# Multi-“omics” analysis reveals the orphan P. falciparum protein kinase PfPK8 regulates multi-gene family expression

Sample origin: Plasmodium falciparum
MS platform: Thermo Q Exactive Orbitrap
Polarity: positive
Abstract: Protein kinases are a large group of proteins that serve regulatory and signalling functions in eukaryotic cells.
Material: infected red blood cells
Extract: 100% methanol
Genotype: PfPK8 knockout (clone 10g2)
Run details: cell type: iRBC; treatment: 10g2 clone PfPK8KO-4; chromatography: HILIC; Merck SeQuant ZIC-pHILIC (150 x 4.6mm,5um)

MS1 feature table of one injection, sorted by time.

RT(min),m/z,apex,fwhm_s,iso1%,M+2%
11.40,200.201,3.2e5,81,-,-
11.40,340.225,3.1e5,29,-,-
11.40,398.196,2.8e5,9,-,-
11.40,257.125,2.5e5,23,-,-
11.40,250.051,2.4e5,76,-,-
11.40,485.333,2.4e5,89,-,-
11.40,526.374,2.3e5,100,-,-
11.40,740.520,2.3e5,98,-,-
11.40,286.310,2.3e5,45,-,-
11.40,100.112,2.1e5,10,-,-
11.40,788.542,2.0e5,96,-,-
11.40,307.213,2.0e5,10,-,-
11.40,428.206,2.0e5,13,-,-
11.40,302.566,1.8e5,4,-,-
11.40,97.065,1.5e5,6,-,-
11.40,438.714,1.4e5,17,-,-
11.40,226.144,1.3e5,8,-,-
11.40,472.377,1.3e5,8,-,-
11.40,284.135,1.3e5,10,-,-
11.40,682.519,1.3e5,7,-,-
11.42,399.235,4.1e5,9,29,-
11.42,219.124,3.6e5,16,-,-
11.42,235.172,1.5e5,17,-,-
11.42,419.316,1.2e5,11,-,-
11.42,318.191,1.2e5,21,-,-
11.43,217.096,3.4e5,23,-,-
11.43,187.130,3.4e5,9,-,-
11.43,412.304,1.9e5,18,-,-
11.43,217.146,1.8e5,15,-,-
11.43,196.133,1.2e5,9,-,-
11.43,269.054,1.2e5,8,-,-
11.45,471.220,2.3e5,17,-,-
11.47,198.149,2.6e5,63,-,-
11.47,221.175,1.7e5,7,-,-
11.47,177.623,1.3e5,12,-,-
11.48,262.103,5.5e5,16,-,-
11.48,277.731,1.4e5,7,-,-
11.48,356.175,1.3e5,11,-,-
11.50,253.079,1.9e5,18,-,-
11.50,283.090,1.9e5,14,-,-
11.51,187.122,3.1e5,5,-,-
11.53,100.112,1.8e5,8,-,-
11.53,172.040,1.4e5,5,-,-
11.53,393.128,1.3e5,14,-,-
11.55,133.032,1.2e6,11,3,-
11.55,355.173,8.3e5,15,-,-
11.55,655.345,6.6e5,21,40,13
11.55,104.053,3.3e5,9,-,-
11.55,377.154,2.1e5,13,-,-
11.55,133.086,1.8e5,16,-,-
11.55,348.170,1.3e5,14,-,-
11.55,206.139,1.3e5,10,-,-
11.55,741.524,1.3e5,7,-,-
11.55,246.170,1.2e5,6,-,-
11.55,144.065,1.2e5,5,-,-
11.56,243.053,5.6e5,13,7,-
11.56,199.069,2.6e5,19,-,-
11.56,158.154,1.7e5,33,-,-
11.56,766.538,1.5e5,11,-,-
11.58,409.187,3.9e5,10,27,-
11.58,150.071,1.5e5,8,-,-
11.58,416.185,1.4e5,8,-,-
11.60,340.314,2.1e5,17,40,-
11.60,453.277,1.7e5,19,-,-
11.62,446.224,3.1e5,17,29,-
11.62,205.118,1.5e5,15,-,-
11.62,215.043,1.2e5,17,-,-
11.63,227.079,6.5e5,16,-,-
11.63,511.761,4.8e5,12,59,-
11.63,212.074,2.4e5,20,-,-
11.63,340.717,1.7e5,47,-,-
11.63,249.061,1.3e5,14,-,-
11.63,194.085,1.3e5,10,-,-
11.65,177.087,1.1e6,18,-,-
11.65,536.211,1.5e5,6,-,-
11.68,577.309,1.8e5,18,-,-
11.68,468.206,1.6e5,14,-,-
11.70,580.287,1.2e5,14,-,-
11.73,173.042,1.3e5,14,-,-
11.75,447.714,7.0e5,13,-,-
11.75,289.158,6.6e5,22,29,-
11.75,579.786,2.2e5,10,-,-
11.75,290.160,1.7e5,20,-,-
11.75,813.544,1.6e5,18,-,-
11.75,366.133,1.4e5,15,-,-
11.75,526.874,1.4e5,14,-,-
11.75,322.187,1.4e5,22,-,-
11.76,218.113,6.0e5,15,-,-
11.76,498.231,3.8e5,17,-,-
11.76,916.401,1.8e5,14,48,-
11.76,277.083,1.7e5,18,-,-
11.76,453.411,1.4e5,12,-,-
11.78,340.205,1.7e5,8,-,-
11.80,168.087,5.4e5,6,-,-
11.80,448.215,3.2e5,13,33,-
11.80,458.705,1.3e5,10,-,-
11.82,894.420,6.5e5,13,44,15
11.82,857.379,3.7e5,15,-,-
11.82,537.788,2.5e5,12,56,-
11.82,395.178,2.1e5,17,-,-
